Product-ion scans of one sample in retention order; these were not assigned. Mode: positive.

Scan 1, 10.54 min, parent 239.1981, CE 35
mz,intensity
62.9187,109
67.0545,135
81.0701,136
83.9461,92
115.9089,92
117.8452,112
239.1987,999

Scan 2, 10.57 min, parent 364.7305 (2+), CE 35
mz,intensity
136.9317,528
154.9423,474
172.9528,168
192.9580,192
210.9686,390
228.9797,139
293.1796,117
375.1629,102
431.1887,282
447.1831,151
449.1994,999
450.2031,241
685.4146,390
686.4178,165

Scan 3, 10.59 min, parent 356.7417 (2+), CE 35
mz,intensity
57.0701,193
69.0702,213
85.1015,221
121.2089,201
153.7027,217
177.0916,999
188.4860,200
212.5300,179
227.1285,193
245.1742,198
264.1848,182
320.8345,182
581.1194,211
639.9218,202

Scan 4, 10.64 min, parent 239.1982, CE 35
mz,intensity
63.0920,93
95.0857,112
113.0604,135
135.0998,108
239.1991,999

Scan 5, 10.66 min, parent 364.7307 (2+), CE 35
mz,intensity
136.9317,586
154.9423,435
172.9528,205
192.9580,214
210.9686,360
228.9789,132
293.1795,87
375.1625,88
431.1880,319
447.1830,148
449.1992,999
450.2018,132
685.4150,386
686.4177,127

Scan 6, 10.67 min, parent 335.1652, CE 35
mz,intensity
67.0546,571
72.0230,672
75.8880,631
95.0856,999
109.0097,750
141.8249,660
193.9741,702
241.9545,698

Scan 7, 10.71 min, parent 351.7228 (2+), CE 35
mz,intensity
74.0966,111
136.9317,810
154.9424,686
172.9529,119
181.4977,100
192.9579,148
210.9684,438
375.1638,115
421.1672,143
431.1894,261
449.1990,999
450.2022,298
659.3974,300
660.4014,118

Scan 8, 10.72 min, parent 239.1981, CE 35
mz,intensity
59.8964,154
113.0601,419
126.9866,133
129.8622,136
131.9949,142
239.1990,999

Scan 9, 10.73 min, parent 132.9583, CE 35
mz,intensity
68.9826,514
73.0651,191
86.9932,999
91.0244,113
101.0087,175
105.0038,939
119.0194,495
120.9952,78
128.9331,60

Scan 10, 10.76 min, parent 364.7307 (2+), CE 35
mz,intensity
136.9317,568
142.0268,128
154.9422,404
172.9530,224
192.9579,232
210.9688,353
228.9793,156
431.1891,279
447.1858,172
449.1993,999
450.2028,214
475.2154,102
685.4135,375
686.4174,156

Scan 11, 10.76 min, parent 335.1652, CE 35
mz,intensity
81.8691,853
95.0857,955
202.0677,999
252.9771,932
322.0347,994

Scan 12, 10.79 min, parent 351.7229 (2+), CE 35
mz,intensity
74.0966,150
136.9317,771
154.9424,706
172.9528,323
192.9581,221
210.9690,503
228.9789,186
421.1682,166
431.1883,322
448.1874,131
449.1994,999
450.2036,174
659.3994,353
660.4033,172

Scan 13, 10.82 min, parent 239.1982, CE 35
mz,intensity
118.1088,120
188.0116,101
228.8245,106
228.8519,100
239.1990,999

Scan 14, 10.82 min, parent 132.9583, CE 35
mz,intensity
58.9979,95
59.9140,72
62.0005,74
68.9826,723
73.0651,157
86.9932,999
96.1076,67
99.1259,66
101.0087,120
105.0038,969
119.0194,563
123.0142,80

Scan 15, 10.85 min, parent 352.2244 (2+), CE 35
mz,intensity
136.9316,545
154.9422,495
172.9527,331
192.9578,282
210.9685,415
228.9790,182
375.1620,80
421.1647,91
431.1886,322
449.1993,999
450.2027,233
617.0806,79
659.3974,457
660.4019,117

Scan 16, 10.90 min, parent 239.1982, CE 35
mz,intensity
51.0499,108
67.0546,126
94.0991,138
160.1752,115
176.7811,121
222.0168,113
228.2748,120
239.1991,999

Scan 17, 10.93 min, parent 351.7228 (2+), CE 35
mz,intensity
136.9317,918
154.9424,631
172.9525,379
192.9578,303
210.9688,599
228.9790,331
421.1676,226
429.1743,175
431.1864,263
447.1821,207
448.1874,199
449.1994,999
450.2028,223
659.3994,327

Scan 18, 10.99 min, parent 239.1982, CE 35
mz,intensity
81.0637,124
89.0600,147
94.9426,121
95.0858,142
129.8614,134
200.0351,132
239.1992,999

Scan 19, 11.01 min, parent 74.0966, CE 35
mz,intensity
52.8892,36
53.9978,43
66.1904,40
69.7811,37
74.0968,999

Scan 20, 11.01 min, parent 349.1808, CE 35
mz,intensity
74.0967,896
117.0207,348
149.9784,476
149.9968,435
150.0061,404
176.9851,537
280.8542,420
349.1828,999

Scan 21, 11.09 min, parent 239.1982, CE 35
mz,intensity
60.0522,119
103.9665,113
131.1582,136
142.9154,124
155.1779,124
192.9243,135
239.1990,999

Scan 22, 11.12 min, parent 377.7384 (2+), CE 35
mz,intensity
136.9317,273
154.9422,237
172.9529,77
192.9579,143
197.9842,85
210.9686,215
321.2119,119
429.1725,82
447.1854,78
457.2046,584
458.2085,120
475.2150,999
476.2186,245
489.2315,88

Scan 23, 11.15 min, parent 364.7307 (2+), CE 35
mz,intensity
136.9317,579
154.9423,502
172.9530,203
192.9579,218
210.9686,394
228.9797,122
375.1628,74
429.1746,79
431.1885,340
447.1834,221
449.1993,999
450.2029,237
685.4147,392
686.4182,199

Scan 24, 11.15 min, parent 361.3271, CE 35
mz,intensity
55.0529,36
55.9851,38
63.9281,37
67.9737,44
80.9399,41
84.0952,40
96.1151,40
170.1263,38
201.0488,39
215.8390,44
244.2683,43
345.8147,39
361.3282,999

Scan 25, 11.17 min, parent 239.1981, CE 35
mz,intensity
109.8725,136
145.9238,124
159.8101,117
234.7745,129
239.1992,999

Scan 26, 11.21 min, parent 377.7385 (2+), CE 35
mz,intensity
136.9316,282
154.9421,190
172.9528,86
192.9577,118
197.9843,76
210.9684,179
228.9792,80
321.2107,125
429.1736,85
457.2046,548
458.2074,102
475.2151,999
476.2187,197
489.2307,99

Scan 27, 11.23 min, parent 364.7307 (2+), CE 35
mz,intensity
136.9316,561
154.9422,484
172.9529,217
192.9580,207
210.9686,429
228.9792,134
293.1804,95
375.1622,90
431.1884,347
447.1832,196
449.1992,999
450.2028,198
685.4142,417
686.4185,157

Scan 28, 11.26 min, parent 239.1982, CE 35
mz,intensity
119.0091,150
215.8753,176
218.9093,169
233.9773,174
239.1990,999

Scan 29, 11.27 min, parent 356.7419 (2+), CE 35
mz,intensity
57.0701,642
69.0702,350
71.0858,494
126.3864,379
149.4166,379
156.9751,999
160.3906,350
173.5478,920
213.0011,490
219.0954,351
220.4334,352
381.5184,401
431.2058,695
669.4351,495

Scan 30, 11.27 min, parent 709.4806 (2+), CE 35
mz,intensity
81.0703,98
95.0860,112
290.9353,151
429.1738,77
447.1834,109
449.1993,217
527.1503,89
529.1664,119
549.4897,999
550.4930,212
570.1925,98
572.2088,201
709.4828,142
869.4752,83

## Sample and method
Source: Vibrio cholerae
Mass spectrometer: Thermo Fusion Orbitrap
Study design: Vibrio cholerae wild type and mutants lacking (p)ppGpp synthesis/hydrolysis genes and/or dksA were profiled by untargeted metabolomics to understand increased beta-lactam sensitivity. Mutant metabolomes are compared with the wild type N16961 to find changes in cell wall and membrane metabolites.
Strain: N16961 background
Method: rp pos
Material: bacterial cells
Sample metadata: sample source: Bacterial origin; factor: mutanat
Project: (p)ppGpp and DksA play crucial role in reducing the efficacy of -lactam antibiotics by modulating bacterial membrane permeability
